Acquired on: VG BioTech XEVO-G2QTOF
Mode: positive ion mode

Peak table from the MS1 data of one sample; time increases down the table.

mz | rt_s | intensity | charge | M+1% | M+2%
149.927 | 408 | 1.7e2 | - | - | -
481.226 | 408 | 1.4e2 | - | - | -
209.156 | 408 | 1.1e2 | - | - | -
527.180 | 408 | 2.8e2 | - | - | -
171.998 | 408 | 1.3e2 | - | - | -
223.988 | 408 | 1.8e2 | - | - | -
190.961 | 408 | 1.4e2 | - | - | -
131.533 | 408 | 1.2e2 | - | - | -
113.017 | 408 | 1.4e2 | - | - | -
154.989 | 408 | 1.4e2 | - | - | -
147.927 | 408 | 1.2e2 | - | - | -
171.990 | 409 | 1.4e2 | - | - | -
224.156 | 409 | 1.3e2 | - | - | -
139.987 | 409 | 2.6e2 | - | - | -
147.930 | 409 | 1.9e2 | - | - | -
143.039 | 409 | 1.6e2 | - | - | -
163.039 | 409 | 1.8e2 | - | - | -
187.127 | 410 | 1.1e2 | - | - | -
90.506 | 411 | 3.0e2 | - | - | -
393.239 | 411 | 2.8e2 | - | - | -
295.228 | 411 | 3.2e2 | - | - | -
169.977 | 411 | 3.2e2 | - | - | -
130.009 | 411 | 2.5e2 | - | - | -
130.967 | 411 | 1.7e2 | - | - | -
109.102 | 411 | 1.5e2 | - | - | -
295.233 | 411 | 2.9e2 | - | - | -
186.956 | 411 | 2.4e2 | - | - | -
171.140 | 411 | 2.0e2 | - | - | -
521.190 | 411 | 1.3e2 | - | - | -
501.193 | 411 | 1.2e2 | - | - | -
113.015 | 411 | 1.7e2 | - | - | -
614.256 | 411 | 1.2e2 | - | - | -
182.962 | 412 | 1.1e2 | - | - | -
141.985 | 412 | 1.1e2 | - | - | -
128.105 | 412 | 1.2e2 | - | - | -
155.106 | 412 | 1.8e2 | - | - | -
175.151 | 412 | 1.2e2 | - | - | -
147.935 | 412 | 1.1e2 | - | - | -
91.504 | 412 | 1.1e2 | - | - | -
184.985 | 413 | 3.7e2 | - | - | -
143.036 | 413 | 1.3e2 | - | - | -
171.150 | 413 | 1.3e2 | - | - | -
130.007 | 413 | 3.5e2 | - | - | -
607.166 | 413 | 2.5e2 | - | - | -
211.169 | 413 | 2.2e2 | - | - | -
130.966 | 413 | 2.1e2 | - | - | -
128.950 | 413 | 1.7e2 | - | - | -
175.146 | 413 | 1.3e2 | - | - | -
143.040 | 413 | 1.8e2 | - | - | -
519.191 | 414 | 2.5e2 | - | - | -
171.992 | 414 | 1.7e2 | - | - | -
156.989 | 414 | 1.4e2 | - | - | -
632.275 | 414 | 1.3e2 | - | - | -
185.151 | 414 | 1.1e2 | - | - | -
565.204 | 414 | 2.6e2 | - | - | -
469.250 | 414 | 1.7e2 | - | - | -
195.994 | 414 | 1.4e2 | - | - | -
441.308 | 414 | 1.3e2 | - | - | -
193.158 | 414 | 2.2e2 | - | - | -
295.224 | 414 | 1.9e2 | - | - | -
135.116 | 414 | 1.8e2 | - | - | -
130.050 | 414 | 1.4e2 | - | - | -
672.349 | 414 | 1.4e2 | - | - | -
171.132 | 414 | 1.1e2 | - | - | -
441.294 | 415 | 2.7e2 | - | - | -
169.975 | 415 | 2.2e2 | - | - | -
169.084 | 415 | 1.6e2 | - | - | -
90.507 | 415 | 2.4e2 | - | - | -
181.119 | 415 | 2.1e2 | - | - | -
128.947 | 415 | 2.0e2 | - | - | -
423.284 | 415 | 1.6e2 | - | - | -
671.340 | 415 | 2.7e2 | - | - | -
211.165 | 415 | 2.4e2 | - | - | -
689.337 | 415 | 2.0e2 | - | - | -
153.122 | 415 | 1.1e2 | - | - | -
186.957 | 415 | 2.6e2 | - | - | -
171.149 | 415 | 1.1e2 | - | - | -
186.982 | 416 | 2.0e2 | - | - | -
147.929 | 416 | 1.7e2 | - | - | -
102.012 | 416 | 1.6e2 | - | - | -
111.521 | 416 | 2.4e2 | - | - | -
128.950 | 416 | 1.5e2 | - | - | -
183.136 | 416 | 1.1e2 | - | - | -
188.956 | 418 | 2.2e2 | - | - | -
533.224 | 418 | 2.1e2 | - | - | -
147.117 | 418 | 1.2e2 | - | - | -
102.015 | 418 | 1.4e2 | - | - | -
158.152 | 418 | 3.5e2 | - | - | -
223.987 | 418 | 2.0e2 | - | - | -
153.129 | 418 | 1.1e2 | - | - | -
149.933 | 418 | 1.8e2 | - | - | -
186.961 | 419 | 1.2e2 | - | - | -
112.519 | 419 | 1.9e2 | - | - | -
167.141 | 419 | 1.4e2 | - | - | -
149.930 | 419 | 1.4e2 | - | - | -
113.016 | 419 | 1.6e2 | - | - | -
295.230 | 419 | 1.4e2 | - | - | -
184.987 | 420 | 3.5e2 | - | - | -
253.214 | 420 | 1.6e2 | - | - | -
163.039 | 420 | 2.0e2 | - | - | -
130.963 | 420 | 2.2e2 | - | - | -
223.990 | 420 | 1.9e2 | - | - | -
293.209 | 420 | 1.4e2 | - | - | -
223.060 | 420 | 1.1e2 | - | - | -
186.978 | 421 | 2.2e2 | - | - | -
102.033 | 421 | 1.8e2 | - | - | -
199.030 | 421 | 1.2e2 | - | - | -
449.112 | 421 | 1.2e2 | - | - | -
279.094 | 421 | 3.6e2 | - | - | -
224.164 | 421 | 3.1e2 | - | - | -
130.965 | 421 | 2.1e2 | - | - | -
143.038 | 421 | 1.7e2 | - | - | -
186.960 | 421 | 1.3e2 | - | - | -
115.962 | 421 | 1.2e2 | - | - | -
223.064 | 422 | 2.0e2 | - | - | -
153.126 | 422 | 1.2e2 | - | - | -
113.020 | 422 | 1.1e2 | - | - | -
141.981 | 422 | 1.4e2 | - | - | -
362.171 | 422 | 2.8e2 | - | - | -
111.523 | 422 | 1.6e2 | - | - | -
131.532 | 422 | 1.6e2 | - | - | -
182.983 | 422 | 1.3e2 | - | - | -
165.128 | 422 | 1.1e2 | - | - | -
167.142 | 423 | 1.5e2 | - | - | -
91.503 | 423 | 1.2e2 | - | - | -
147.934 | 423 | 1.6e2 | - | - | -
190.960 | 423 | 1.4e2 | - | - | -
110.024 | 424 | 1.7e2 | - | - | -
94.046 | 424 | 1.1e2 | - | - | -
182.958 | 424 | 1.1e2 | - | - | -
169.975 | 424 | 2.8e2 | - | - | -
112.518 | 424 | 2.2e2 | - | - | -
223.986 | 424 | 1.5e2 | - | - | -
149.932 | 424 | 1.5e2 | - | - | -
171.137 | 424 | 1.1e2 | - | - | -
143.037 | 425 | 1.9e2 | - | - | -
190.954 | 425 | 1.6e2 | - | - | -
142.122 | 425 | 1.8e2 | - | - | -
199.989 | 425 | 1.3e2 | - | - | -
139.986 | 425 | 3.9e2 | - | - | -
186.957 | 425 | 2.0e2 | - | - | -
183.139 | 425 | 1.9e2 | - | - | -
214.088 | 425 | 1.5e2 | - | - | -
156.991 | 426 | 1.6e2 | - | - | -
295.229 | 426 | 1.4e2 | - | - | -
147.114 | 426 | 1.4e2 | - | - | -
315.117 | 426 | 1.1e2 | - | - | -
186.981 | 427 | 1.3e2 | - | - | -
142.125 | 428 | 2.5e2 | - | - | -
102.014 | 428 | 1.7e2 | - | - | -
188.950 | 428 | 1.5e2 | - | - | -
171.147 | 428 | 1.4e2 | - | - | -
147.931 | 428 | 1.6e2 | - | - | -
255.159 | 429 | 2.6e2 | - | - | -
139.985 | 429 | 2.6e2 | - | - | -
223.987 | 429 | 1.3e2 | - | - | -
90.505 | 429 | 3.7e2 | - | - | -
186.978 | 429 | 1.1e2 | - | - | -
185.153 | 429 | 1.6e2 | - | - | -
163.040 | 429 | 1.5e2 | - | - | -
131.533 | 429 | 1.2e2 | - | - | -
110.019 | 429 | 3.4e2 | - | - | -
153.129 | 429 | 1.4e2 | - | - | -
251.199 | 429 | 1.2e2 | - | - | -
269.210 | 429 | 1.2e2 | - | - | -
130.965 | 430 | 2.1e2 | - | - | -
253.213 | 430 | 1.7e2 | - | - | -
141.981 | 430 | 1.6e2 | - | - | -
188.956 | 430 | 1.6e2 | - | - | -
149.932 | 430 | 1.6e2 | - | - | -
224.162 | 430 | 2.7e2 | - | - | -
529.180 | 430 | 1.1e2 | - | - | -
128.950 | 430 | 2.3e2 | - | - | -
163.035 | 430 | 1.7e2 | - | - | -
102.017 | 430 | 1.1e2 | - | - | -
153.124 | 430 | 1.8e2 | - | - | -
149.134 | 430 | 1.6e2 | - | - | -
253.218 | 430 | 1.5e2 | - | - | -
167.144 | 431 | 2.2e2 | - | - | -
224.167 | 431 | 2.2e2 | - | - | -
113.098 | 431 | 1.2e2 | - | - | -
178.988 | 431 | 1.1e2 | - | - | -
190.956 | 431 | 1.9e2 | - | - | -
113.015 | 431 | 1.6e2 | - | - | -
154.988 | 431 | 1.1e2 | - | - | -
186.983 | 431 | 1.5e2 | - | - | -
295.224 | 432 | 1.4e2 | - | - | -
130.962 | 432 | 1.4e2 | - | - | -
130.007 | 432 | 3.9e2 | - | - | -
139.984 | 432 | 3.5e2 | - | - | -
182.962 | 432 | 1.2e2 | - | - | -
130.966 | 432 | 1.4e2 | - | - | -
149.130 | 433 | 1.3e2 | - | - | -
293.211 | 433 | 1.8e2 | - | - | -
156.987 | 433 | 1.4e2 | - | - | -
102.033 | 433 | 1.1e2 | - | - | -
167.141 | 433 | 2.0e2 | - | - | -
163.039 | 433 | 1.9e2 | - | - | -
111.521 | 434 | 2.9e2 | - | - | -
467.244 | 434 | 2.3e2 | - | - | -
